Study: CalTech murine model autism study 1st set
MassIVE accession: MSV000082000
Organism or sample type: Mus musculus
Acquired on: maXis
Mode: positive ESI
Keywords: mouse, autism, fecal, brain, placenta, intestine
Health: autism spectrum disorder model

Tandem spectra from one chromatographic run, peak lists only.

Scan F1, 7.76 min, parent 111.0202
vs, > 60 %:
87.004	106.014
s, 25–60 %:
96.006	99.014	109.020
m, 5–25 %:
88.003	88.021	92.091	100.006	100.032

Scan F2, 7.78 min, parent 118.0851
vs, > 60 %:
118.086
m, 5–25 %:
97.015	104.939

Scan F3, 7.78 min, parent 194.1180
vs, > 60 %:
194.115
m, 5–25 %:
135.046	136.044	152.985

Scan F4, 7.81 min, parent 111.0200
vs, > 60 %:
97.007
s, 25–60 %:
85.095	87.005	88.003	96.015	97.027	99.020	100.012	106.019	109.020

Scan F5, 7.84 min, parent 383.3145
vs, > 60 %:
383.316
m, 5–25 %:
107.085	120.082	148.906	179.177	218.846	271.913	298.857	302.955	363.315

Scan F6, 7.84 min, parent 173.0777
vs, > 60 %:
173.080
m, 5–25 %:
140.979	155.970

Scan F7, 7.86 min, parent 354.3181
vs, > 60 %:
352.194
s, 25–60 %:
354.321
m, 5–25 %:
131.090	173.055	195.122	241.067	254.079	314.003	331.304	332.291

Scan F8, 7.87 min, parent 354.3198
vs, > 60 %:
352.189
s, 25–60 %:
240.063	331.305
m, 5–25 %:
99.063	254.181	254.238	265.140	294.073	323.144	350.042

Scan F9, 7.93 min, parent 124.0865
vs, > 60 %:
124.086
m, 5–25 %:
111.032

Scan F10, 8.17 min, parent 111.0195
vs, > 60 %:
97.012	100.016	106.013	109.019
s, 25–60 %:
79.017	86.956	87.006	96.011	98.009	99.012

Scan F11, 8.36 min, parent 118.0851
vs, > 60 %:
118.084
m, 5–25 %:
115.967

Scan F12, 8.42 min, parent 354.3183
vs, > 60 %:
331.302	354.314
s, 25–60 %:
313.292
m, 5–25 %:
95.014	266.060	266.843	296.166	314.295	332.314	352.198

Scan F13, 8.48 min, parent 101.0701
vs, > 60 %:
101.069
s, 25–60 %:
98.004
m, 5–25 %:
88.019	91.499	99.528

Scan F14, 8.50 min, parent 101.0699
vs, > 60 %:
101.070
m, 5–25 %:
88.059	89.000	97.023	98.002

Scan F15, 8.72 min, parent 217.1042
vs, > 60 %:
217.104
m, 5–25 %:
82.944	192.968	212.996
w, ≤ 5 %:
135.993	148.936	184.953

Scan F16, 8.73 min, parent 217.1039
vs, > 60 %:
217.104
m, 5–25 %:
90.977	125.029	133.929	149.013	152.851	173.041	174.956
w, ≤ 5 %:
192.906	194.983

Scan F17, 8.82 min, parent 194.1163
vs, > 60 %:
194.115
m, 5–25 %:
107.048	133.085	135.042	151.938	152.018	153.087	189.954
w, ≤ 5 %:
167.021

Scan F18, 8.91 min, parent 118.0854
vs, > 60 %:
118.084
m, 5–25 %:
94.942

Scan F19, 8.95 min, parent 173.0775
vs, > 60 %:
173.077
m, 5–25 %:
153.069	168.942

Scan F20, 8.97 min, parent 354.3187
vs, > 60 %:
331.304	354.318
s, 25–60 %:
332.304
m, 5–25 %:
77.005	101.045	118.077	145.100	314.292	349.319	352.185

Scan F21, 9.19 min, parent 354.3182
vs, > 60 %:
331.303	354.319
s, 25–60 %:
147.082
m, 5–25 %:
139.146	292.103	313.296	316.107	349.296	352.127	352.192

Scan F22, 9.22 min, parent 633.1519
vs, > 60 %:
633.155
m, 5–25 %:
346.788	371.103
w, ≤ 5 %:
225.044	233.120	330.250	357.063	373.102	511.815	617.305

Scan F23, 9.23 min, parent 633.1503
vs, > 60 %:
633.150
m, 5–25 %:
224.864	301.061	357.076	373.094
w, ≤ 5 %:
146.982	223.029	242.852	286.842	619.604

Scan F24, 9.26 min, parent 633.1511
vs, > 60 %:
633.149
w, ≤ 5 %:
223.065	284.056	302.067	343.973	371.107	374.131	542.985	583.912	631.345

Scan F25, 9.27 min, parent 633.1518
vs, > 60 %:
633.149
m, 5–25 %:
80.945	296.259	303.025	304.149	438.065	534.242	590.644	613.401	631.616

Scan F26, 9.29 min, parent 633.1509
vs, > 60 %:
633.151
m, 5–25 %:
140.068	169.052	184.886	226.949	355.074	357.080	400.902	429.010	631.452

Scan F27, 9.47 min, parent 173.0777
vs, > 60 %:
173.079
m, 5–25 %:
102.937	117.058	130.062	131.932	149.961	151.944

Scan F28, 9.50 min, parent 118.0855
vs, > 60 %:
118.086
m, 5–25 %:
94.943

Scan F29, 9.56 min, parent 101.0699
vs, > 60 %:
101.071
m, 5–25 %:
89.001	98.009
w, ≤ 5 %:
79.017

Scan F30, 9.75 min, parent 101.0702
vs, > 60 %:
101.069
s, 25–60 %:
98.008
m, 5–25 %:
89.000	90.999	97.008	99.005

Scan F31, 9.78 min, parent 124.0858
vs, > 60 %:
124.087
w, ≤ 5 %:
116.966

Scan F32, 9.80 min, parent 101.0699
vs, > 60 %:
101.070
w, ≤ 5 %:
98.008

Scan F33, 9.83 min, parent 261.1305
vs, > 60 %:
261.129
m, 5–25 %:
199.066	210.882	230.859	235.900	242.843

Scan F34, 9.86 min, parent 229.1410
vs, > 60 %:
229.140
m, 5–25 %:
163.926	184.885	186.983	213.169
w, ≤ 5 %:
80.946	156.988	164.964	181.977	182.895

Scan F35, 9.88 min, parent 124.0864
vs, > 60 %:
124.086
w, ≤ 5 %:
74.936

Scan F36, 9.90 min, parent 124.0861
vs, > 60 %:
124.087
m, 5–25 %:
123.088	123.963
w, ≤ 5 %:
124.038

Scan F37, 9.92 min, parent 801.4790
vs, > 60 %:
801.478
m, 5–25 %:
144.052	184.074	185.117	199.130	357.946	405.225	500.418	767.995	798.535

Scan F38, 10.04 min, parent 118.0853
vs, > 60 %:
118.086
m, 5–25 %:
94.944

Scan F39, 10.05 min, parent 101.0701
vs, > 60 %:
101.070
m, 5–25 %:
98.007

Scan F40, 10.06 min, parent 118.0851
vs, > 60 %:
118.084
m, 5–25 %:
76.931	77.932	94.011

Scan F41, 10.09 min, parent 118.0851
vs, > 60 %:
118.085
s, 25–60 %:
116.970
m, 5–25 %:
117.106	117.955

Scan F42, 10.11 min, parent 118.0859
vs, > 60 %:
118.086
m, 5–25 %:
93.944

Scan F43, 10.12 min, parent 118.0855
vs, > 60 %:
118.086
w, ≤ 5 %:
94.943

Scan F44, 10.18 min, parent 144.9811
vs, > 60 %:
121.965	144.979
s, 25–60 %:
85.040
m, 5–25 %:
87.020	88.072	103.050	103.940	131.961

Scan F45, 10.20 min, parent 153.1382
vs, > 60 %:
153.135
m, 5–25 %:
97.074

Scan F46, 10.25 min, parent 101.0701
vs, > 60 %:
101.070
w, ≤ 5 %:
99.006

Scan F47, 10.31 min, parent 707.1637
vs, > 60 %:
707.166
m, 5–25 %:
184.072	184.886	343.775	372.091	372.826	406.751	573.617	637.950	705.587

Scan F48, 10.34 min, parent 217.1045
vs, > 60 %:
217.102
m, 5–25 %:
80.948	82.941	133.914	133.930	153.935	160.098	171.946	174.959
w, ≤ 5 %:
134.102

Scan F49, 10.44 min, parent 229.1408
vs, > 60 %:
229.141
m, 5–25 %:
80.945	142.990	182.096	184.885	186.940	204.991
w, ≤ 5 %:
186.974

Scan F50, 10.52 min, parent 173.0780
vs, > 60 %:
173.079
s, 25–60 %:
130.061
m, 5–25 %:
133.930	135.925

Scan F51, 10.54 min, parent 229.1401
vs, > 60 %:
229.139
m, 5–25 %:
129.971	130.063	149.065	163.962	182.893	185.077	186.981	190.109	215.115

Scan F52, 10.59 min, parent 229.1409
vs, > 60 %:
229.141
m, 5–25 %:
146.952	149.074	163.964	167.069	184.892	201.093	201.974
w, ≤ 5 %:
145.952	159.013

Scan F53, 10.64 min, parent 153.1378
vs, > 60 %:
153.139
m, 5–25 %:
124.086	135.044	143.939

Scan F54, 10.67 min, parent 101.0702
vs, > 60 %:
101.070
m, 5–25 %:
98.006

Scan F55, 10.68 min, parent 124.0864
vs, > 60 %:
124.086
w, ≤ 5 %:
83.059

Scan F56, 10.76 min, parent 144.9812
vs, > 60 %:
121.966	144.983
m, 5–25 %:
104.009	119.973	131.963
w, ≤ 5 %:
109.991	118.965	123.963	134.979

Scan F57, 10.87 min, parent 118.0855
vs, > 60 %:
118.086
m, 5–25 %:
94.941

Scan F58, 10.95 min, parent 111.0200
vs, > 60 %:
97.010
s, 25–60 %:
106.014	109.021
m, 5–25 %:
88.005	89.003	100.013

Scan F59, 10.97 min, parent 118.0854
vs, > 60 %:
118.084
m, 5–25 %:
74.936	94.942	115.962

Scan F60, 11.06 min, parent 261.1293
vs, > 60 %:
261.131
m, 5–25 %:
116.970	184.892	208.889	254.887	257.292

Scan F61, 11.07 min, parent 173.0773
vs, > 60 %:
173.078
m, 5–25 %:
130.041	130.060	149.024	167.948
w, ≤ 5 %:
149.942	152.923

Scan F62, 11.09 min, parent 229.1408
vs, > 60 %:
229.139
m, 5–25 %:
83.058	119.957	119.974	184.883	186.981	199.072	205.014
w, ≤ 5 %:
120.974

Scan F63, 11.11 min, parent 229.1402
vs, > 60 %:
229.142
m, 5–25 %:
162.994	181.975	184.892
w, ≤ 5 %:
80.946	173.104	186.979	189.108

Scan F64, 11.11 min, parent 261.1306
vs, > 60 %:
261.129
m, 5–25 %:
80.947	90.981	125.025	180.874	189.170	199.063	220.842	234.896	245.134

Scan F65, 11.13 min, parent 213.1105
vs, > 60 %:
213.112
m, 5–25 %:
105.034	121.029	133.935	146.059	160.074	198.092

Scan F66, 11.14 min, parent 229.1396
vs, > 60 %:
229.139
m, 5–25 %:
82.942	101.967	141.988	163.968	165.976	181.967	184.888	187.099	189.110

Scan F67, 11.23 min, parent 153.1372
vs, > 60 %:
153.140
m, 5–25 %:
124.085	125.066	138.058

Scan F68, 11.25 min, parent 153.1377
vs, > 60 %:
153.140
m, 5–25 %:
125.072

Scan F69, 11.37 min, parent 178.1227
vs, > 60 %:
178.125
m, 5–25 %:
119.048	153.929	173.943

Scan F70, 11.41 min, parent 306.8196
vs, > 60 %:
305.156
s, 25–60 %:
80.948	107.966	140.903
m, 5–25 %:
82.945	90.953	193.131	205.072	281.889	305.249

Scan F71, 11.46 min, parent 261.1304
vs, > 60 %:
261.131
s, 25–60 %:
80.948
m, 5–25 %:
90.973	145.075	154.060	176.045	195.118	200.049	216.124	227.053

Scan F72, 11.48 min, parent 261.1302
vs, > 60 %:
261.131
m, 5–25 %:
101.985	192.139	202.093
w, ≤ 5 %:
149.054	222.860	251.909

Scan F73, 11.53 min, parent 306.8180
vs, > 60 %:
80.948	305.159
s, 25–60 %:
305.291
m, 5–25 %:
138.899	171.049	205.113	222.967	240.961	305.098	305.122

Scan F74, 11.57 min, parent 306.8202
vs, > 60 %:
305.156
s, 25–60 %:
80.947
m, 5–25 %:
82.943	108.982	138.904	151.015	184.889	223.024	294.913	305.301

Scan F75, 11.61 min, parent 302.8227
vs, > 60 %:
162.912	242.850	301.159
s, 25–60 %:
80.945	91.056	163.907	224.103	234.150	297.911	301.199

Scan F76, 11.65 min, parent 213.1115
vs, > 60 %:
213.109
m, 5–25 %:
130.086	158.071	158.084	167.115	171.073	172.069	185.078	185.094	190.932

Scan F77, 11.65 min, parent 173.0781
vs, > 60 %:
173.078
s, 25–60 %:
130.061
m, 5–25 %:
131.065
w, ≤ 5 %:
130.021	137.124	146.071

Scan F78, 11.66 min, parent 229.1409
vs, > 60 %:
229.141
m, 5–25 %:
119.976	149.072	164.965	189.123	211.104
w, ≤ 5 %:
145.952	146.937	157.085	188.123

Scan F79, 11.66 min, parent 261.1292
vs, > 60 %:
261.132
m, 5–25 %:
184.039	184.890	192.951	194.004	203.072	203.993	216.066	253.887
w, ≤ 5 %:
128.945

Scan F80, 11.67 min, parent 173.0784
vs, > 60 %:
173.078
m, 5–25 %:
113.070	127.051	130.061	140.972	157.076

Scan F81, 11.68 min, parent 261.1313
vs, > 60 %:
261.130
m, 5–25 %:
179.101	184.888	220.122	239.001	239.995	242.099

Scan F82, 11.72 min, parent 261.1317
vs, > 60 %:
261.129
m, 5–25 %:
80.873	80.946	91.980	217.105	220.872	227.053	228.895	238.005	243.874

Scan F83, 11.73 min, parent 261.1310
vs, > 60 %:
261.131
m, 5–25 %:
80.947	83.023	184.111	191.089	194.005	201.951	210.885	259.076	259.175

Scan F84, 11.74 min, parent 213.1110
vs, > 60 %:
213.113
m, 5–25 %:
158.088	173.095	174.111	196.104

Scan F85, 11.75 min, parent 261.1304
vs, > 60 %:
261.129
m, 5–25 %:
92.981	151.101	162.911	179.105	234.076	237.999	243.077	258.883	259.125

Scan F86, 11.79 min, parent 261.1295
vs, > 60 %:
261.130
m, 5–25 %:
80.950	135.002	177.109	178.960	184.882	185.109	190.972	222.133	259.178

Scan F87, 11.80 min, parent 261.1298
vs, > 60 %:
261.132
m, 5–25 %:
90.979	162.124	172.002	177.091	184.878	193.998	210.881	219.002
w, ≤ 5 %:
80.948

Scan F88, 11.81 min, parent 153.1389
vs, > 60 %:
153.142
m, 5–25 %:
111.078	112.050	125.078	134.072

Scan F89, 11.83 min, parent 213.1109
vs, > 60 %:
213.112
m, 5–25 %:
83.087	116.049	127.097	131.087	188.931

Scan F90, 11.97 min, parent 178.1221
vs, > 60 %:
178.124
m, 5–25 %:
122.060	138.907

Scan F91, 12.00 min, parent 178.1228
vs, > 60 %:
178.124
m, 5–25 %:
91.053	119.048	120.053	122.071	133.081	135.925	153.938	154.939

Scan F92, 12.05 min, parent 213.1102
vs, > 60 %:
213.111
m, 5–25 %:
85.051	130.088	169.190	189.023	195.065

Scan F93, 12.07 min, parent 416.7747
vs, > 60 %:
80.947
s, 25–60 %:
82.943
m, 5–25 %:
155.987	184.889	190.901	248.947	279.013	310.832	369.796	414.309

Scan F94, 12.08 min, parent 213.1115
vs, > 60 %:
213.111
m, 5–25 %:
130.061	130.086	145.076	154.033	171.065	173.067

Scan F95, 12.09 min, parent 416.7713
vs, > 60 %:
80.948
m, 5–25 %:
184.885	279.052	284.815	350.186	357.143	368.788	369.792	414.038	415.242

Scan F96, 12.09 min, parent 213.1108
vs, > 60 %:
213.110
m, 5–25 %:
107.958	129.048	130.080	150.103	153.103	156.067

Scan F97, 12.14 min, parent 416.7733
vs, > 60 %:
80.947
s, 25–60 %:
82.944
m, 5–25 %:
190.902	217.090	226.135	232.952	246.933	330.920	368.795	369.024

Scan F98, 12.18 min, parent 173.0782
vs, > 60 %:
173.077
m, 5–25 %:
130.059	161.025
w, ≤ 5 %:
115.039

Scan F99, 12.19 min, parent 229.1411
vs, > 60 %:
229.141
m, 5–25 %:
163.964	186.979
w, ≤ 5 %:
145.952	159.963	182.902	188.906	190.094	206.922	212.134

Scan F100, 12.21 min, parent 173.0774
vs, > 60 %:
173.077
m, 5–25 %:
96.893	130.060	151.940	155.061

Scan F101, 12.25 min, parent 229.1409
vs, > 60 %:
229.140
m, 5–25 %:
90.973	121.976	163.964	181.975
w, ≤ 5 %:
162.990	184.890	186.967	189.119	204.965

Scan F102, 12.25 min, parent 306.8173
vs, > 60 %:
305.158
s, 25–60 %:
80.946	138.904
m, 5–25 %:
90.974	96.918	97.026	125.084	213.237	283.893	305.304

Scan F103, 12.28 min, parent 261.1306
vs, > 60 %:
261.132
m, 5–25 %:
80.949	113.063	123.983	135.004	161.094	228.889	237.993	239.008
w, ≤ 5 %:
190.098

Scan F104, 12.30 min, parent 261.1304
vs, > 60 %:
261.134
m, 5–25 %:
137.095	170.994	180.862	202.048	203.973	208.889	218.127	233.895	237.891

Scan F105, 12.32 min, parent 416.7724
vs, > 60 %:
80.947	82.944
m, 5–25 %:
107.967	137.055	160.990	190.903	208.913	247.932	302.037	415.236

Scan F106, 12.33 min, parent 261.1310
vs, > 60 %:
261.130
m, 5–25 %:
90.977	125.032	163.121	203.141	228.974	233.896	243.156
w, ≤ 5 %:
207.125	220.866

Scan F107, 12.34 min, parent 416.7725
vs, > 60 %:
80.947
m, 5–25 %:
82.944	133.975	188.908	190.898	207.012	248.863	248.896	338.827	414.359

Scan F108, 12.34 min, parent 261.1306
vs, > 60 %:
261.128
m, 5–25 %:
80.930	120.928	132.988	136.086	163.910	192.105	220.966	235.297	237.995

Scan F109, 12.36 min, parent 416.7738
vs, > 60 %:
80.947
m, 5–25 %:
90.978	190.900	246.925	249.120	249.279	250.862	284.809	399.126	414.306

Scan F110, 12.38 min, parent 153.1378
vs, > 60 %:
153.138
w, ≤ 5 %:
110.069

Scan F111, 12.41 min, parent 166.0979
vs, > 60 %:
166.100
s, 25–60 %:
124.085	148.087
m, 5–25 %:
80.947	115.963	123.077	125.080	148.109	150.049	150.064

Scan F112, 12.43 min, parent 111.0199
vs, > 60 %:
88.006	100.012	106.014	111.022
s, 25–60 %:
109.013
m, 5–25 %:
102.117

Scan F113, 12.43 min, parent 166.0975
vs, > 60 %:
166.099
s, 25–60 %:
124.085
m, 5–25 %:
109.076	121.964	122.085	125.074	148.085	149.076	150.069
w, ≤ 5 %:
124.032

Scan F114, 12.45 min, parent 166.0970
vs, > 60 %:
166.100
m, 5–25 %:
107.058	107.948	122.090	124.085	125.085	148.089	149.090

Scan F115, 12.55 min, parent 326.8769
vs, > 60 %:
90.977
s, 25–60 %:
158.963	261.894	279.906
m, 5–25 %:
233.897	240.870	256.889	270.957	283.905	287.904

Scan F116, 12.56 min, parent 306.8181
vs, > 60 %:
305.161
s, 25–60 %:
80.948	305.302
m, 5–25 %:
90.976	96.923	107.969	138.904	140.912	190.918	265.169

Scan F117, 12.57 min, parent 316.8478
vs, > 60 %:
80.948
m, 5–25 %:
82.946	86.095	90.976	107.971	148.933	177.009	184.890	190.903	270.140

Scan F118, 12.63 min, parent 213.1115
vs, > 60 %:
213.112
m, 5–25 %:
131.047	169.079	185.119	189.960
